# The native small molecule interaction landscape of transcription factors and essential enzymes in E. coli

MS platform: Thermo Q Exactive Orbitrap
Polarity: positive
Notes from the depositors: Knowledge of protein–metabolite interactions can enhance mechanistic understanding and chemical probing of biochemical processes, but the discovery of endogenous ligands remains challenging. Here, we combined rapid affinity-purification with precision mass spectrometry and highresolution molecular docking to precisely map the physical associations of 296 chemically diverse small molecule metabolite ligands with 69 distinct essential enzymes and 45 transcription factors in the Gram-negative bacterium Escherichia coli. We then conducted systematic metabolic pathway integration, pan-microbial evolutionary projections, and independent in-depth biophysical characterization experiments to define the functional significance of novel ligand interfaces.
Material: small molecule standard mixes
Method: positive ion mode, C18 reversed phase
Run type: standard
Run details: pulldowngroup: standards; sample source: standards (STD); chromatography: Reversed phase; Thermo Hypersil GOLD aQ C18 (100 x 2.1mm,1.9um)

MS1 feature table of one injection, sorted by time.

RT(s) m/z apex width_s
85 361.197 3.8e4 4
85 286.959 1.7e4 18
85 310.908 1.5e4 11
85 283.912 1.5e4 8
85 377.806 1.4e4 7
86 282.913 2.5e4 105
86 252.894 1.6e4 21
87 192.976 1.4e4 42
88 348.804 1.6e4 21
89 215.013 1.9e5 6
89 262.967 1.8e5 6
89 290.938 1.6e5 6
89 244.957 1.6e5 6
89 187.018 1.5e5 6
89 215.972 1.5e5 6
89 278.959 1.3e5 4
89 219.009 1.1e5 7
89 229.988 1.1e5 6
89 233.982 1.0e5 6
89 191.013 9.7e4 6
89 348.894 8.8e4 7
89 198.969 8.2e4 6
89 233.024 7.9e4 6
89 184.953 7.7e4 6
89 264.996 7.7e4 6
89 257.983 7.7e4 6
89 304.954 7.5e4 6
89 233.006 6.7e4 6
89 361.902 6.4e4 6
89 322.971 6.1e4 6
89 390.887 6.0e4 6
89 200.998 5.7e4 6
89 210.953 5.7e4 6
89 312.873 5.6e4 6
89 318.933 5.4e4 6
89 214.987 5.2e4 6
89 243.967 5.2e4 6
89 347.923 4.8e4 6
89 261.001 4.7e4 6
89 247.998 4.4e4 7
89 239.003 4.2e4 6
89 283.006 4.0e4 6
89 251.017 4.0e4 6
89 328.889 4.0e4 6
89 186.992 3.9e4 6
89 229.951 3.7e4 6
89 275.975 3.6e4 4
89 338.866 3.6e4 6
89 350.904 3.5e4 4
89 250.980 3.4e4 6
89 333.907 3.4e4 6
89 350.941 3.2e4 6
89 220.930 3.2e4 6
89 314.911 3.2e4 4
89 340.908 3.1e4 6
89 276.983 3.1e4 7
89 232.959 2.8e4 6
89 317.962 2.4e4 4
89 375.790 1.4e4 21
90 324.913 2.4e4 10
90 408.027 1.4e4 15
91 439.844 3.6e4 137
91 264.912 2.9e4 9
91 302.889 1.8e4 72
91 307.914 1.6e4 32
92 287.860 1.9e4 84
92 203.005 1.4e4 14
93 315.149 3.2e4 19
93 442.843 1.6e4 9
93 300.909 1.5e4 20
93 257.889 1.4e4 12
93 174.197 1.3e4 7
93 150.078 1.3e4 17
95 234.900 3.1e4 111
95 195.027 1.8e4 29
95 228.940 1.5e4 6
95 158.954 1.5e4 10
95 369.209 1.4e4 19
95 247.027 1.3e4 13
95 423.805 1.3e4 11
95 217.988 1.3e4 11
96 203.939 2.3e4 84
96 485.812 1.9e4 14
96 371.772 1.9e4 46
96 200.851 1.5e4 15
96 183.081 1.5e4 14
96 243.232 1.5e4 12
96 260.212 1.2e4 11
96 328.872 1.2e4 11
97 274.852 5.2e4 113
97 256.907 2.2e4 58
97 204.066 2.1e4 4
97 292.908 1.6e4 11
97 215.034 1.4e4 12
97 193.976 1.2e4 12
98 231.970 6.4e4 107
98 267.938 3.4e4 97
98 264.912 3.3e4 9
98 402.831 2.0e4 15
98 301.934 1.8e4 13
98 397.882 1.4e4 8
98 161.010 1.4e4 19
98 426.865 1.4e4 11
98 174.969 1.3e4 11
98 382.802 1.2e4 9
99 323.916 3.8e4 173
99 250.934 1.8e4 14
99 376.887 1.6e4 21
99 441.804 1.6e4 8
99 276.842 1.6e4 10
99 353.850 1.4e4 12
99 160.013 1.4e4 13
99 288.925 1.4e4 10
99 189.034 1.2e4 7
100 277.921 1.9e4 79
100 167.107 1.4e4 14
100 494.717 1.3e4 10
100 188.092 1.3e4 8
100 334.808 1.2e4 9
100 197.081 1.1e4 7
101 329.178 2.2e4 77
101 354.912 1.6e4 47
101 327.899 1.5e4 14
101 349.824 1.4e4 13
102 285.863 5.5e4 118
102 264.912 3.6e4 10
102 345.875 2.5e4 58
102 199.169 1.6e4 15
102 171.033 1.2e4 10
102 305.245 1.1e4 7
103 272.855 1.7e5 116
103 268.934 9.9e4 116
103 278.927 1.7e4 9
103 350.911 1.3e4 8
104 266.911 4.3e4 96
104 400.106 4.2e4 6
104 201.923 2.9e4 82
104 229.012 1.9e4 7
104 257.905 1.5e4 15
107 363.827 1.6e4 50
108 234.021 2.5e5 5
108 383.996 2.3e5 5
108 471.134 2.2e5 4
108 313.988 2.1e5 5
108 322.021 1.9e5 5
108 206.026 1.8e5 5
108 454.960 1.7e5 5
108 411.991 1.6e5 5
108 250.016 1.6e5 5
108 344.038 1.4e5 5
108 344.074 1.4e5 5
108 208.006 1.2e5 5
108 351.041 1.2e5 5
108 246.074 1.2e5 5
108 240.081 1.1e5 5
108 332.061 1.0e5 5
108 280.049 1.0e5 5
108 431.923 1.0e5 5
108 236.022 9.8e4 5
108 308.044 9.5e4 5
108 236.060 9.3e4 5
108 337.025 9.1e4 5
108 278.011 9.0e4 5
108 326.082 8.9e4 5
108 323.020 8.0e4 5
108 251.024 7.6e4 5
108 292.067 7.4e4 5
108 266.060 7.3e4 5
108 376.064 7.2e4 5
108 312.035 7.1e4 5
108 315.985 6.6e4 5
108 407.969 6.5e4 5
108 279.019 6.2e4 5
108 222.993 5.8e4 5
108 340.053 5.6e4 4
108 436.950 5.5e4 5
108 238.017 5.3e4 4
108 178.979 5.3e4 4
108 501.956 5.2e4 5
108 328.013 4.9e4 5
108 248.001 4.6e4 5
108 294.026 4.3e4 4
108 398.012 4.3e4 4
108 194.974 4.2e4 4
108 439.986 4.2e4 5
108 461.973 4.2e4 5
108 400.040 4.1e4 5
108 310.037 4.1e4 5
108 387.043 3.3e4 4
108 265.040 3.3e4 4
108 433.921 3.2e4 6
108 230.100 3.0e4 4
108 256.076 2.7e4 5
108 413.913 2.7e4 4
109 238.121 1.5e5 5
109 219.113 1.2e5 5
109 439.957 4.9e4 5
109 540.869 3.0e4 4
109 310.077 2.7e4 4
109 263.902 2.5e4 28
